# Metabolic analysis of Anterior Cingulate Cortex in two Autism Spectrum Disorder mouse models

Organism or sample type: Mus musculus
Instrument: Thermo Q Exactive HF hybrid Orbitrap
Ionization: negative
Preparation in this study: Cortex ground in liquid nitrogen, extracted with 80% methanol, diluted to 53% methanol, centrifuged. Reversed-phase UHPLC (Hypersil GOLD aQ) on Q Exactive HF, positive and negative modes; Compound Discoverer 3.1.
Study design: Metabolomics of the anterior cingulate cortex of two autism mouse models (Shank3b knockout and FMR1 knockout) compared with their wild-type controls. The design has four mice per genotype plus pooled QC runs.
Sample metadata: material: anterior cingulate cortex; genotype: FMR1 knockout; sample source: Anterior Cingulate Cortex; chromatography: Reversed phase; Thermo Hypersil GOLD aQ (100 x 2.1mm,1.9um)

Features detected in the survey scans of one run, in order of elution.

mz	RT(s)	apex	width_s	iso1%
205.0180	74	6.9e5	3	-
280.9955	74	6.5e5	5	-
314.0980	74	5.4e5	3	-
325.1262	74	5.3e5	3	-
267.0074	74	4.9e5	7	-
220.9922	74	3.9e5	4	-
146.0589	74	3.8e5	4	-
214.0495	74	3.5e5	4	-
455.0307	74	3.0e5	3	-
172.0024	74	2.5e5	4	-
191.9951	74	2.2e5	4	-
338.0381	74	1.8e5	3	-
224.9580	75	9.6e5	3	-
148.9806	75	9.0e5	2	-
329.0880	75	6.9e5	4	-
286.1029	75	6.2e5	4	-
265.0484	75	6.0e5	3	-
281.0227	75	5.2e5	3	-
131.0830	75	3.9e5	41	-
329.1107	75	3.8e5	7	-
302.0769	75	3.7e5	3	-
288.0614	75	3.5e5	3	-
270.1079	75	3.3e5	4	-
213.0500	75	3.3e5	5	-
256.0923	75	2.9e5	4	-
229.0249	75	2.7e5	8	-
174.0890	75	2.6e5	3	-
235.0378	75	2.2e5	3	-
288.0144	75	1.7e5	3	-
232.0235	76	1.0e6	3	-
230.0444	76	8.8e5	3	-
205.9636	76	8.8e5	5	-
186.0389	76	8.6e5	6	-
294.0296	76	8.6e5	8	-
181.0724	76	6.9e5	6	-
186.0179	76	5.8e5	7	-
296.0164	76	5.0e5	3	-
253.9932	76	4.8e5	3	-
202.0129	76	4.2e5	5	-
325.0432	76	3.6e5	3	-
328.9432	76	3.6e5	3	-
303.9885	76	3.5e5	4	-
344.9172	76	3.4e5	3	-
309.0690	76	2.9e5	3	-
431.9760	76	2.6e5	3	-
407.0463	76	2.3e5	3	-
385.9917	76	2.2e5	3	-
341.0169	76	2.2e5	3	-
306.9613	76	1.7e5	3	-
216.0286	77	9.1e5	5	-
269.0052	77	7.8e5	4	-
366.9824	77	7.2e5	3	-
351.0086	77	7.2e5	3	-
253.0312	77	6.9e5	5	-
464.9601	77	6.1e5	3	-
448.9862	77	5.7e5	3	-
172.9863	77	5.6e5	4	-
158.0077	77	5.4e5	4	-
298.9325	77	4.1e5	11	-
433.0119	77	3.2e5	3	-
423.0202	77	3.1e5	4	-
499.9434	77	2.9e5	3	-
401.9657	77	2.7e5	3	-
127.9970	77	2.4e5	13	-
396.9096	77	2.2e5	3	-
139.9851	77	2.1e5	4	-
438.0314	77	6.9e5	4	-
151.0617	77	4.2e5	6	-
536.0087	77	4.1e5	4	-
454.0051	77	3.8e5	5	-
257.1125	77	2.6e5	4	-
170.0440	78	1.1e6	9	-
255.1082	78	7.3e5	5	-
287.0772	78	7.2e5	4	-
188.0213	78	5.4e5	4	-
273.0615	78	5.0e5	4	-
271.0821	78	4.1e5	5	-
422.0573	78	3.7e5	5	-
203.9952	78	3.6e5	5	-
340.0535	78	3.5e5	4	-
385.9554	78	2.1e5	5	-
265.9957	79	1.0e6	5	-
365.1174	79	1.0e6	4	-
250.0217	79	9.6e5	5	-
632.1204	79	8.6e5	4	-
225.1000	79	8.3e5	7	-
659.0495	79	6.7e5	5	-
675.0238	79	6.6e5	5	-
419.0476	79	6.5e5	4	-
307.1145	79	6.4e5	4	-
257.0666	79	6.2e5	4	-
435.0210	79	4.8e5	4	-
199.0229	79	4.8e5	4	-
291.0072	79	4.5e5	5	-
545.0980	79	4.4e5	5	-
497.0416	79	4.3e5	3	-
481.0676	79	4.2e5	4	-
323.0881	79	4.0e5	4	-
643.0757	79	3.8e5	5	-
199.0454	79	3.5e5	4	-
214.9970	79	3.3e5	5	-
579.0449	79	3.2e5	5	-
757.0280	79	2.8e5	5	-
773.0007	79	2.6e5	5	-
296.0272	79	2.6e5	5	-
204.9796	79	2.1e5	6	-
378.0309	79	2.0e5	5	-
363.9731	79	1.9e5	6	-
149.0461	79	1.9e5	5	-
256.0349	80	9.5e5	4	-
226.0704	80	7.4e5	4	-
169.0124	80	6.6e5	4	-
477.0419	80	6.6e5	4	-
593.0203	80	6.0e5	5	-
474.0497	80	6.0e5	5	-
247.0014	80	5.9e5	5	-
196.0232	80	5.0e5	4	-
376.0722	80	3.9e5	5	-
246.0036	80	3.5e5	5	-
244.9746	80	3.4e5	5	-
119.0354	80	3.3e5	7	-
152.0446	80	3.2e5	5	-
347.9990	80	3.1e5	6	-
394.0044	80	3.1e5	5	-
168.0186	80	2.8e5	5	-
476.0079	80	2.6e5	6	-
314.1243	80	2.5e5	4	-
523.9699	80	2.4e5	6	-
409.9783	80	2.3e5	5	-
690.9972	80	2.2e5	4	-
236.0660	80	2.1e5	11	-
426.9819	80	2.0e5	5	-
342.1305	80	2.0e5	5	-
445.9762	80	1.9e5	5	-
332.0251	80	1.9e5	5	-
280.1042	80	1.7e5	7	-
328.0158	80	1.6e5	4	-
141.0259	80	1.3e5	13	-
588.0009	81	8.0e5	7	-
521.9716	81	7.9e5	6	-
603.9752	81	7.5e5	7	-
220.0833	81	5.1e5	6	-
572.0271	81	4.8e5	6	-
685.9785	81	4.8e5	7	-
701.9529	81	3.8e5	5	-
670.0043	81	3.4e5	7	-
491.9820	81	3.3e5	6	-
503.9709	81	2.9e5	4	-
619.9490	81	2.3e5	6	-
605.9741	81	2.3e5	5	-
141.0103	81	2.3e5	11	-
783.9566	81	2.1e5	5	-
404.9993	81	1.9e5	8	-
573.9855	81	1.9e5	5	-
442.9561	81	1.9e5	5	-
223.0830	82	8.3e5	5	-
140.9885	82	5.3e5	5	-
103.0405	82	4.4e5	4	-
205.0359	82	4.2e5	5	-
185.0436	82	4.2e5	4	-
362.0514	82	3.5e5	4	-
455.0862	82	2.5e5	6	-
233.0310	83	1.0e6	6	-
142.9991	83	1.0e6	6	-
145.0148	83	8.8e5	5	-
178.0185	83	8.7e5	3	-
382.1015	83	8.2e5	4	-
306.0774	83	6.6e5	4	-
217.0836	83	6.0e5	3	-
347.0407	83	5.2e5	4	-
196.9865	83	5.1e5	5	-
163.0618	83	4.9e5	4	-
450.9674	83	4.6e5	5	-
212.0547	83	4.5e5	5	-
255.0128	83	4.5e5	6	-
111.0092	83	4.3e5	5	-
270.9871	83	3.9e5	5	-
269.1238	83	3.9e5	3	-
368.9641	83	3.6e5	5	-
352.9900	83	3.4e5	6	-
181.0127	83	3.3e5	4	-
243.0629	83	3.1e5	4	-
285.0978	83	3.1e5	4	-
466.9409	83	3.1e5	5	-
228.0289	83	2.8e5	4	-
112.9881	83	2.7e5	3	-
434.9934	83	1.9e5	4	-
126.0313	83	1.8e5	54	-
337.0161	83	1.7e5	4	-
115.0041	83	1.5e5	7	-
144.9737	83	1.4e5	9	-
488.9222	83	9.6e4	6	-
116.9728	83	9.6e4	9	-
133.0510	83	9.5e4	14	-
598.9560	84	1.0e6	7	15
404.9594	84	5.9e5	7	-
712.9079	84	5.5e5	7	-
387.0271	84	4.2e5	7	-
582.9819	84	4.1e5	7	-
394.0296	84	3.9e5	6	-
476.0330	84	3.8e5	5	-
502.9367	84	3.8e5	8	-
412.8839	84	2.9e5	9	-
228.0858	84	2.7e5	5	-
410.0039	84	2.7e5	6	-
256.9663	84	2.6e5	8	-
209.0048	84	2.5e5	9	-
810.8849	84	2.3e5	6	-
388.9852	84	2.3e5	7	-
794.9108	84	2.2e5	6	-
574.0095	84	2.1e5	6	-
548.9419	84	2.1e5	5	-
422.9309	84	1.8e5	7	-
730.8795	84	1.8e5	5	-
584.9401	84	1.8e5	7	-
698.9312	84	1.8e5	7	-
280.0786	84	1.7e5	6	-
312.0266	84	1.6e5	6	-
390.9454	84	1.6e5	5	-
507.9800	84	1.5e5	7	-
534.8854	84	1.4e5	7	-
558.0361	84	1.4e5	6	-
442.0534	84	1.4e5	5	-
826.8579	84	1.3e5	5	-
708.8895	84	1.2e5	7	-
520.9090	84	1.2e5	7	-
362.0819	84	1.1e5	4	-
406.9187	84	1.1e5	6	-
630.9039	85	8.8e5	7	18
322.9561	85	7.6e5	8	-
548.9003	85	6.6e5	7	-
420.9335	85	6.2e5	8	-
306.9822	85	5.4e5	9	-
696.9339	85	5.2e5	6	-
224.9789	85	4.7e5	9	-
485.0046	85	4.1e5	7	-
728.8819	85	3.6e5	6	-
492.0068	85	3.5e5	6	-
518.9103	85	3.4e5	7	-
646.8772	85	3.2e5	7	29
330.8804	85	3.0e5	10	-
436.9079	85	2.9e5	7	-
378.0559	85	2.8e5	7	-
680.9598	85	2.8e5	7	-
296.0525	85	2.7e5	7	-
550.8989	85	2.6e5	8	-
600.9137	85	2.5e5	7	-
714.9054	85	2.2e5	6	-
486.9623	85	2.2e5	7	-
396.9096	85	2.2e5	9	-
752.8432	85	1.9e5	6	-
240.9528	85	1.9e5	9	-
460.0591	85	1.9e5	6	-
616.8868	85	1.8e5	7	-
360.9903	85	1.7e5	7	-
589.9836	85	1.6e5	6	-
428.8576	85	1.6e5	9	-
492.9134	85	1.5e5	8	-
698.8932	85	1.5e5	4	-
778.9368	85	1.4e5	5	-
692.9158	85	1.4e5	6	-
682.9167	85	1.2e5	6	-
567.0080	85	1.2e5	4	-
768.8160	85	1.2e5	7	-
324.9534	85	1.1e5	9	-
476.9396	85	1.0e5	6	-
834.8451	85	9.8e4	4	-
714.8649	85	9.7e4	4	-
504.9344	85	9.3e4	7	-
529.9060	86	1.1e6	11	40
497.9581	86	8.7e5	10	30
512.9340	86	8.2e5	12	-
392.9383	86	6.9e5	10	-
140.9869	86	5.9e5	7	-
490.9158	86	5.7e5	8	-
294.9610	86	5.2e5	10	-
528.9080	86	5.2e5	12	-
496.9602	86	4.9e5	11	-
376.9641	86	4.5e5	9	-
338.9301	86	4.0e5	10	-
416.9527	86	3.9e5	14	-
156.9561	86	3.8e5	11	-
654.8654	86	3.2e5	7	-
595.9357	86	3.2e5	10	49
610.9118	86	3.1e5	10	-
670.8390	86	2.8e5	7	-
398.9828	86	2.8e5	14	-
157.0283	86	2.7e5	5	-
499.9166	86	2.7e5	13	43
556.8872	86	2.7e5	8	-
594.9376	86	2.6e5	9	-
709.8874	86	2.5e5	6	54
638.8911	86	2.5e5	7	-
506.8897	86	2.5e5	8	-
572.9188	86	2.2e5	8	-
572.8614	86	2.1e5	8	-
145.0511	86	2.0e5	13	-
626.8859	86	2.0e5	7	-
156.9838	86	2.0e5	8	-
693.9138	86	1.9e5	7	-
736.8692	86	1.9e5	6	-
515.8906	86	1.8e5	10	-
458.9679	86	1.8e5	7	-
588.8930	86	1.7e5	7	-
494.8879	86	1.6e5	6	-
483.9426	86	1.5e5	9	-
656.8631	86	1.4e5	6	-
540.9132	86	1.3e5	8	-
510.8606	86	1.3e5	8	-
672.8374	86	1.2e5	6	-
432.8422	86	1.1e5	7	-
677.9397	86	1.1e5	6	-
458.9103	86	9.9e4	8	-
325.0174	86	9.8e4	22	-
578.9632	86	9.4e4	7	-
754.8405	86	9.4e4	5	-
414.9570	87	8.3e5	13	-
430.9309	87	6.4e5	14	-
227.1019	87	5.0e5	14	-
611.9097	87	5.0e5	9	51
399.9806	87	4.5e5	14	-
474.9416	87	4.3e5	9	-
408.9123	87	4.1e5	9	-
310.9351	87	3.9e5	9	-
243.0757	87	3.6e5	14	-
278.9872	87	2.9e5	10	-
401.9389	87	1.9e5	12	-
627.8841	87	1.9e5	10	-
394.9364	87	1.7e5	7	-
628.8832	87	1.4e5	8	-
556.9447	87	1.4e5	6	-
514.8936	87	1.2e5	10	-
378.9229	87	1.2e5	8	-
400.9779	87	9.7e4	13	-
360.9332	87	9.6e4	7	-
235.9074	88	1.6e5	7	-
278.9294	88	1.3e5	11	-
214.9062	88	1.3e5	16	-
234.9119	88	1.0e5	5	-
417.9131	89	2.1e5	15	-
235.9628	89	9.6e4	6	-
318.9380	89	1.8e5	16	-
498.9191	89	1.5e5	12	-
376.9068	89	1.4e5	10	-
417.9535	89	1.3e5	12	-
416.9154	89	1.0e5	14	-
233.0110	90	1.2e5	11	-
316.9796	90	9.2e5	19	-
318.9738	90	2.9e5	20	-
292.0343	90	1.3e5	11	-
334.9484	91	5.0e5	19	36
146.1021	91	1.0e5	20	-
319.9356	92	1.8e5	17	-
156.9568	92	1.8e5	4	-
294.9038	92	1.2e5	11	-
400.9413	92	1.0e5	12	-
303.9616	92	1.7e5	20	-
467.8950	92	1.6e5	14	-
235.9878	92	1.4e5	5	-
607.8913	92	1.2e5	13	-
234.9133	93	1.4e5	8	-
302.9639	93	1.1e5	17	-
130.9446	94	1.0e6	8	-
193.0234	94	3.0e5	4	-
131.9448	94	1.1e5	6	-
365.9960	94	9.3e4	4	-
118.9272	94	1.5e5	11	-
483.1176	94	1.5e5	7	-
608.8889	94	1.3e5	12	60
346.0718	94	1.1e5	3	-
451.0911	95	3.1e5	7	21
419.0648	95	2.4e5	6	17
261.0037	95	1.6e5	4	-
223.0340	95	1.3e5	4	-
510.9116	95	1.2e5	20	-
179.0079	95	1.0e5	4	-
208.9976	95	1.0e5	6	-
245.0298	95	1.7e5	4	-
235.0386	95	1.4e5	8	-
508.9158	95	1.0e5	16	-
591.9172	95	9.6e4	13	-
322.0586	96	1.6e5	26	-
112.0238	96	3.8e5	12	-
235.9057	97	2.0e5	5	-
210.9456	97	1.8e5	10	-
509.9139	97	1.2e5	20	-
236.0404	98	2.4e5	14	-
235.0429	98	1.5e5	13	-
111.0425	98	1.3e5	5	-
270.0037	98	2.0e5	28	-
135.0455	99	1.0e5	27	-
234.9107	99	1.5e5	4	-
236.0367	100	2.2e5	2	-
215.0104	100	5.4e5	814	-
235.9094	100	2.5e5	12	-
230.0473	101	4.0e5	8	-
246.0213	101	4.0e5	8	9
213.9089	101	2.1e5	30	-
287.9806	101	1.8e5	12	-
286.9825	101	1.3e5	13	-
